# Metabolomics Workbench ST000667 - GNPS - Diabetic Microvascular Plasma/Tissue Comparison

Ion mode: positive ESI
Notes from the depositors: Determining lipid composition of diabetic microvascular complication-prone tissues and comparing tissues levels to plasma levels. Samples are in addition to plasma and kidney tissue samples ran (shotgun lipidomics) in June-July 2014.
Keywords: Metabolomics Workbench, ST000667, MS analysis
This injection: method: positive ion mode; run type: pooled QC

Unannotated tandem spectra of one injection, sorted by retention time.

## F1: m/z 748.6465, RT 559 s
strong (>30%): 575.5007 577.5164 748.6373
medium (5-30%): 437.3623 451.3746 475.3743 549.4768 680.6127
weak (<5%): 449.3664 603.5141

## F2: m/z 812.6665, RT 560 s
strong (>30%): 812.6671
medium (5-30%): 515.4095 541.4169 547.4689 551.4992 573.4841 795.6408
weak (<5%): 599.4963 627.5231 632.6196

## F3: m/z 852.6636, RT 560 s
strong (>30%): 195.0359 852.6569
medium (5-30%): 535.4678 549.4742 561.4840 563.4968 577.5165
weak (<5%): 551.4927 601.5269 835.6846

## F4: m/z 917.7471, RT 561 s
strong (>30%): 882.7557
medium (5-30%): 599.5042 600.5041 601.5160 602.5195 603.5280 604.5363 864.7532
weak (<5%): 355.0687 371.1019

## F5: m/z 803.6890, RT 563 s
strong (>30%): 59.0639 530.3877 575.5096 576.5005 688.6312 786.6123 786.6410
medium (5-30%): 529.3784 575.4879 662.5988

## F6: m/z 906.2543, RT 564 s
strong (>30%): 355.0692 429.0865 906.2508
medium (5-30%): 221.0846 281.0512 295.1029 341.0175 415.0355 503.1049 889.2270

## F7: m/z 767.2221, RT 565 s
strong (>30%): 281.0511 355.0680 371.0999 429.0862 767.2230
medium (5-30%): 223.0625 266.9990 297.0827 341.0151 445.1190

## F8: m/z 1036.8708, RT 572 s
strong (>30%): 1018.8560 1036.8610
medium (5-30%): 574.5497 592.5599
weak (<5%): 264.2678

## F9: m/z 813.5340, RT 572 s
strong (>30%): 197.0811 796.6251
medium (5-30%): 149.1333 198.0844 237.1117 263.1274 764.6000 778.6149 795.6235
weak (<5%): 163.1481

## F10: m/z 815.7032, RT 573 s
strong (>30%): 197.0806 198.0846 798.6328
medium (5-30%): 199.0863 518.4269 544.4402 548.4722 574.4916 600.5040 780.6200

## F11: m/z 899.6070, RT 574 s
strong (>30%): 817.6035
medium (5-30%): 899.6027

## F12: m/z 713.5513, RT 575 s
strong (>30%): 713.5416
medium (5-30%): 197.0802 411.3465 412.3503 439.3790 440.3768 580.5356
weak (<5%): 237.1069 552.5068 593.3861

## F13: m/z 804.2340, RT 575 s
strong (>30%): 281.0482 355.0685 371.1007 429.0867 445.1197 804.2311
medium (5-30%): 223.0623 266.9966 297.0816 341.0131

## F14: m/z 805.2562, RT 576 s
strong (>30%): 281.0504 341.0163 355.0671 356.0688 371.0987 429.0859 445.1182
medium (5-30%): 223.0627 372.1004 430.0852

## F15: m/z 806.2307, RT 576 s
strong (>30%): 59.0629 281.0490 341.0173 355.0697 356.0704 357.0672 371.1014 372.1044 373.0986 806.2316

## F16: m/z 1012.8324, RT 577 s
strong (>30%): 427.3025 818.6057 1012.8317
medium (5-30%): 313.2719 429.3171 551.4987 594.5751 612.5898 977.8463 995.8728

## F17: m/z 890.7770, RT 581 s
strong (>30%): 617.5079 890.7693
medium (5-30%): 575.4961 577.5157 591.4904 593.5096 603.5267 855.7303 873.7418
weak (<5%): 619.5191

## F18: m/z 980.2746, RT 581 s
strong (>30%): 355.0676 429.0846 503.1030 980.2647
medium (5-30%): 221.0837 281.0499 299.0606 341.0162 415.0337 963.2423

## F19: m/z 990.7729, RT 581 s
strong (>30%): 281.0510 341.0138 355.0678 371.1006 415.0358 429.0826 503.0999 796.6340 980.2556
medium (5-30%): 359.0250

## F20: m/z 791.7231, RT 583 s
strong (>30%): 492.4091 493.4206 494.4251 518.4242 520.4391 546.4562 548.4709 574.4841 575.4995 576.5021

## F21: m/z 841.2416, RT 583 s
strong (>30%): 281.0513 355.0692 371.0988 429.0871 445.1181 841.2352
medium (5-30%): 223.0634 297.0814 341.0171 575.4984

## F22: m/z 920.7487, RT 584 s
strong (>30%): 603.5305 885.7817 920.7475
medium (5-30%): 501.3899 575.4951 601.5125 605.5451 621.5397 775.6584 903.7912

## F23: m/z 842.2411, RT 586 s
strong (>30%): 281.0513 355.0678 371.0988 429.0874 545.4534 547.4656 571.4664 599.4974 825.6876 842.2389

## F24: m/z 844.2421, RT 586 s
strong (>30%): 545.4530 546.4554 548.4698 571.4681 572.4708 600.5015 826.6914
medium (5-30%): 547.4681 573.4813 574.4868

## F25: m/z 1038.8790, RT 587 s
strong (>30%): 1020.8687 1038.8752
medium (5-30%): 602.5831 620.5927
weak (<5%): 264.2685 577.5115

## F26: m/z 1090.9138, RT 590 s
strong (>30%): 1072.9034 1090.9047
medium (5-30%): 628.5986 646.6068

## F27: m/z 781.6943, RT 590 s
strong (>30%): 781.6950
medium (5-30%): 59.0640 467.4073 493.4182 493.4366 495.4395 521.4509 549.4813 577.5143
weak (<5%): 523.4735

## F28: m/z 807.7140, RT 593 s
strong (>30%): 807.7067
medium (5-30%): 59.0627 493.4151 495.4374 519.4343 521.4477 547.4631 549.4874 575.4944
weak (<5%): 553.4656

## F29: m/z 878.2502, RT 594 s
strong (>30%): 281.0505 355.0688 371.0991 429.0858 445.1158 878.2458
medium (5-30%): 223.0641 266.9992 297.0832 341.0163

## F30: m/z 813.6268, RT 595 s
strong (>30%): 813.6351
medium (5-30%): 628.5362 797.6454
weak (<5%): 184.0709 264.2582 569.4405 628.5626 633.6237 795.6678 795.7095

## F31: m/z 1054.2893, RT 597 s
strong (>30%): 355.0687 429.0871 503.1045 1054.2859
medium (5-30%): 221.0848 281.0508 341.0174 415.0354 577.1227 1037.2622

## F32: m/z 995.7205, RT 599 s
strong (>30%): 195.0358 995.7222
medium (5-30%): 116.9687
weak (<5%): 221.0832 978.7585

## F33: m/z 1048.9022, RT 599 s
strong (>30%): 1030.8905 1048.8969
medium (5-30%): 264.2667 604.5953 630.6122
weak (<5%): 632.6254

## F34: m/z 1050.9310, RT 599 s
strong (>30%): 624.6236 632.6273 650.6383 1032.8956
medium (5-30%): 605.6085 606.6094 622.6064
weak (<5%): 264.2672 284.2928 604.6085

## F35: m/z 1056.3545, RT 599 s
strong (>30%): 221.0848 281.0516 355.0696 356.0705 357.0679 429.0874 431.0862 503.1063 505.1042 1039.2621

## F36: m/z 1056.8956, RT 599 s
strong (>30%): 221.0837 281.0515 355.0688 356.0704 357.0670 429.0866 505.1030 1056.9067
medium (5-30%): 431.0854 503.1027

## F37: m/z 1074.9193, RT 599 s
strong (>30%): 1056.9062 1074.9143
medium (5-30%): 630.6140
weak (<5%): 264.2687 427.3037 612.6009 648.6246

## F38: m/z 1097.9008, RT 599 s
strong (>30%): 1097.8994
medium (5-30%): 1080.9210
weak (<5%): 59.0631 195.0342 394.4024 589.5442 654.6315 812.6526 1062.9089 1094.3894

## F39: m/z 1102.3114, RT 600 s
strong (>30%): 341.0163 355.0670 371.0990 372.1024 429.0863 445.1161
medium (5-30%): 281.0489 356.0662 446.1181 1083.9039

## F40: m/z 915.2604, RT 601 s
strong (>30%): 355.0688 371.0992 429.0866 445.1169 915.2559
medium (5-30%): 223.0627 281.0500 297.0818 341.0168 503.1049

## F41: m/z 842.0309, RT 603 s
strong (>30%): 575.5042 599.4996 824.7250 824.7493
medium (5-30%): 184.0707 554.5166 805.7759

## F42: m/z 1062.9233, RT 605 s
strong (>30%): 1044.9066 1062.9149
medium (5-30%): 264.2677 600.6068 618.6133

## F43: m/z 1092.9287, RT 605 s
strong (>30%): 1074.9163
medium (5-30%): 630.6128 648.6224 1092.9264
weak (<5%): 264.2681

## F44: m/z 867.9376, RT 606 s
strong (>30%): 436.4257 579.5163 595.4503 863.6884 863.7183
medium (5-30%): 550.5031 551.4787 561.4763 580.5247 607.5804

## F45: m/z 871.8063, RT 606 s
strong (>30%): 573.4838 574.4864 575.4988 576.5016 597.4831 598.4871 599.4991 600.5020 854.7239
medium (5-30%): 572.4717

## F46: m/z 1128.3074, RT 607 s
strong (>30%): 355.0683 429.0863 1128.3020
medium (5-30%): 221.0844 281.0507 295.1026 341.0173 503.1047 577.1227 1111.2799

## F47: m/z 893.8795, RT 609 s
strong (>30%): 576.5092 578.5260 825.6628 825.6931 827.7029 828.6591 846.6714 858.6961 876.7340
medium (5-30%): 575.5061

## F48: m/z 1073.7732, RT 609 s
strong (>30%): 195.0351 1073.7574
weak (<5%): 116.9685

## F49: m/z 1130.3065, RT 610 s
strong (>30%): 1130.3020
medium (5-30%): 221.0845 281.0514 355.0691 356.0703 357.0678 429.0870 430.0893 431.0862 1113.2798

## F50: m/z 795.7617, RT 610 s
strong (>30%): 521.4525 522.4571 523.4683 524.4716 549.4842 550.4870
medium (5-30%): 495.4342 496.4403 552.5019 578.5148

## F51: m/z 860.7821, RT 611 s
strong (>30%): 561.4771 562.4875 563.4933 575.4904 587.4904 589.5068 601.5077 603.5197 843.7271 851.6933

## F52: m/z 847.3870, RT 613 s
strong (>30%): 547.4691 549.4836 573.4832 575.4982 576.5029
medium (5-30%): 548.4730 550.4880 574.4882 601.5153 829.7219

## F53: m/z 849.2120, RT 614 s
strong (>30%): 549.4796 550.4883 551.4915 574.4879 575.4931 576.5027 577.5062
medium (5-30%): 548.4717 603.5215 831.7286

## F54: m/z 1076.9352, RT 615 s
strong (>30%): 1058.9255 1076.9348
medium (5-30%): 195.0356 264.2722 614.6187 632.6269 792.6578
weak (<5%): 630.6154 650.6458

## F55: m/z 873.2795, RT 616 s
strong (>30%): 573.4813 575.4960 599.4962 601.5116 855.7332
medium (5-30%): 263.2361 576.5026 577.5123 837.7245
weak (<5%): 600.5038

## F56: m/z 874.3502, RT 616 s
strong (>30%): 574.4869 575.4979 576.5009 600.5024 602.5175 856.7391
medium (5-30%): 573.4837 577.5082 599.4991 601.5117

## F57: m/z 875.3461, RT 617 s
strong (>30%): 575.4929 576.5016 577.5048 600.5014 601.5054 603.5212 857.7420
medium (5-30%): 574.4864 578.5136 602.5172

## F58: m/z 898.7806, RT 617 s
strong (>30%): 599.4960 601.5112 881.7473 898.7740
medium (5-30%): 263.2363 337.2724 339.2877 603.1196 603.5243 863.7399

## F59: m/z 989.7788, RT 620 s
strong (>30%): 371.1015 904.7342
medium (5-30%): 59.0634 281.0502 341.0177 355.0693 429.0836 430.0929 445.1208 907.7626

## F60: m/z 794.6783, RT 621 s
strong (>30%): 264.2798 521.4432 521.4594 549.4671 549.4912
medium (5-30%): 264.2611 523.4681 551.4896 792.1626

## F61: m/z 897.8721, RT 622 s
strong (>30%): 551.4988 552.5009 624.5021
medium (5-30%): 311.2373 587.4961 589.5165 599.4980 601.5128 623.4957 880.7352

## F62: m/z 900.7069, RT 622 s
strong (>30%): 600.5021 601.5089 602.5188 603.5219 883.7589
medium (5-30%): 599.4985 604.5320 605.5355 627.5207 865.7458

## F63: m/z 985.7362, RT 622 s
strong (>30%): 827.7036 903.7347

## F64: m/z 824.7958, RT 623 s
strong (>30%): 550.4868 551.4903 552.5021 553.5058
medium (5-30%): 523.4661 524.4711 525.4749 549.4838 578.5184 579.5204

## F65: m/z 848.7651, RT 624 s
strong (>30%): 549.4816 551.4974 575.4975 577.5120 848.7593
medium (5-30%): 577.0702 603.5294 831.7360
weak (<5%): 263.2364 846.0386

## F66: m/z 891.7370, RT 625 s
strong (>30%): 59.0636
medium (5-30%): 60.0671 575.4974 577.5182

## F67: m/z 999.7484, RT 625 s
strong (>30%): 195.0343 999.7556
medium (5-30%): 575.5021 601.5162 854.7094 879.7279 939.7371 939.7615 957.7457 982.6927

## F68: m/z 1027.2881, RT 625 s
strong (>30%): 195.0347 1027.2816
medium (5-30%): 196.0394 341.0202 355.0684 356.0712 371.0984 372.1021 429.0832 445.1172

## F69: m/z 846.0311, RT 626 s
strong (>30%): 184.0729 547.4625 575.4945 810.6771
medium (5-30%): 549.4919 574.4827 660.6035

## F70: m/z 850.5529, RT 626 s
strong (>30%): 552.5028 575.4992 576.5023 577.5070
medium (5-30%): 549.4818 550.4872 551.4946 553.5053 578.5170 579.5210

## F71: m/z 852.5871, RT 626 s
strong (>30%): 553.5005 554.5096 576.5015 577.5044 578.5100 579.5225
medium (5-30%): 550.4865 551.4929 552.4980 580.5221

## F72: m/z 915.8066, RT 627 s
strong (>30%): 915.8027
medium (5-30%): 59.0638 610.8680 611.8745 612.8803
weak (<5%): 613.8879 912.8604

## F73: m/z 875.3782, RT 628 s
strong (>30%): 575.4985 577.5134 601.5135
medium (5-30%): 576.5035 578.5184 602.5197 603.5290 857.7529
weak (<5%): 573.4832 858.7558

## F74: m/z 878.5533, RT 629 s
strong (>30%): 575.4973 576.5026 577.5070 578.5138 579.5228 580.5223 601.5111 602.5177 603.5200 604.5237

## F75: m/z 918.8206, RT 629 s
strong (>30%): 613.8871
medium (5-30%): 612.8801 614.8917 918.8085

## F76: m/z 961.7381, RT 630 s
strong (>30%): 879.7318 961.7380

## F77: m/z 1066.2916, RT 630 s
strong (>30%): 1066.2931
medium (5-30%): 355.0682 356.0686 357.0659 371.0999 372.1011 373.0981 429.0871 431.0847 445.1150

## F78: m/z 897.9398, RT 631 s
strong (>30%): 589.5121 591.5211 601.5132 603.5306
medium (5-30%): 575.4912 600.5035 617.5435 712.6201 880.7558 888.8194

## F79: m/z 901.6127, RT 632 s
strong (>30%): 601.5135 602.5173 603.5293 604.5329
medium (5-30%): 599.4996 600.5029 883.7664 884.7704
weak (<5%): 606.5477 866.7608

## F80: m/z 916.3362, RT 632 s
strong (>30%): 611.8738 612.8829 916.3321
medium (5-30%): 613.8853 905.7480
weak (<5%): 59.0633 602.5145 610.8713 614.8942 616.5284

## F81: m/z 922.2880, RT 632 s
strong (>30%): 922.2919
medium (5-30%): 611.8740 612.8722
weak (<5%): 613.8884 615.8924 616.8928 617.9023 621.5436 634.8328 886.7932

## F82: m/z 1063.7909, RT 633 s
strong (>30%): 869.7344 905.7482
medium (5-30%): 355.0683 371.1028 429.0881 445.1161 868.7429
weak (<5%): 503.0993 504.1033 893.7234

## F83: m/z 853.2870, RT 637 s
strong (>30%): 552.5034 553.5062 578.5184 579.5215
medium (5-30%): 551.4981 577.5147
weak (<5%): 580.5281

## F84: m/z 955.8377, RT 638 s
strong (>30%): 955.8338
medium (5-30%): 577.5173 938.8095
weak (<5%): 59.0629 551.4996 604.5285 605.5352 655.5390 656.5524 882.7592

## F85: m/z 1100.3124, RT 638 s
strong (>30%): 355.0680 371.1054 1100.2977
medium (5-30%): 281.0476 355.0805 415.0370 429.0853 445.1197 851.8146 907.7272

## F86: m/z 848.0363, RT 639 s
strong (>30%): 549.4755 549.5049 550.4891 574.4814 575.5009 576.4987 662.6117 662.6320 830.7178
medium (5-30%): 573.4789

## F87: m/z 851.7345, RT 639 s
strong (>30%): 552.5035 577.5159 578.5193
medium (5-30%): 551.5003
weak (<5%): 550.4881 580.5327

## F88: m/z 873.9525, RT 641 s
strong (>30%): 574.4877 575.4989 576.4988 600.4982 602.5226 688.6238
medium (5-30%): 184.0723 599.5126 601.5341 856.7524

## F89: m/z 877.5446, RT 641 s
strong (>30%): 577.5145 578.5186 603.5303 604.5339
medium (5-30%): 575.4988 576.5028 579.5296 580.5333
weak (<5%): 605.5444 860.7685

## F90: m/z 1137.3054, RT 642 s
strong (>30%): 355.0712 371.0996 601.5120 603.5314 629.5457 631.5602 1119.0194 1137.3093
medium (5-30%): 429.0884 445.1165

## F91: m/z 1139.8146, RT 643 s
strong (>30%): 1139.8114
medium (5-30%): 253.0885 355.0672 356.0711 357.0642 371.0996 372.1010 373.0950 429.0862 445.1180

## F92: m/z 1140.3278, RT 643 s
strong (>30%): 355.0688 356.0690 357.0659 371.0985 372.0982 373.1019 429.0842 431.0824 445.1135
medium (5-30%): 341.0167

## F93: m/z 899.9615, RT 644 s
strong (>30%): 591.5278 600.5018 602.5186 603.5282 617.5451
medium (5-30%): 575.4952 577.5161 589.5144 601.5121 882.7509

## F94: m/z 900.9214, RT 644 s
strong (>30%): 601.5145 603.5284
medium (5-30%): 883.7672

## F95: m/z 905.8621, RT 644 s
strong (>30%): 603.5229 604.5306 605.5372 606.5414 607.5522
medium (5-30%): 59.0630 602.5161 608.5561 888.7904
weak (<5%): 601.5148

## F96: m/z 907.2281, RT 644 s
strong (>30%): 603.5256 604.5279 605.5333 606.5410 607.5461
medium (5-30%): 59.0633 602.5159 608.5557 609.5578 889.7980

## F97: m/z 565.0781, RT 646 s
strong (>30%): 371.0540
medium (5-30%): 195.0359 310.9978 329.0076 353.0499
weak (<5%): 116.9666 295.0107

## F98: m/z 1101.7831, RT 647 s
strong (>30%): 907.7681
medium (5-30%): 355.0592 907.8293 934.7596 934.7927 1101.7671
weak (<5%): 371.0936 652.5388

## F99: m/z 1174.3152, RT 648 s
strong (>30%): 1174.3240
medium (5-30%): 281.0490 341.0126 355.0673 371.0975 429.0891 445.1151 503.1083 895.7698
weak (<5%): 430.0897

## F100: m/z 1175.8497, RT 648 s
strong (>30%): 355.0682 356.0700 371.1008 372.1014 429.0887 445.1161
medium (5-30%): 281.0492 341.0154 430.0873 446.1183
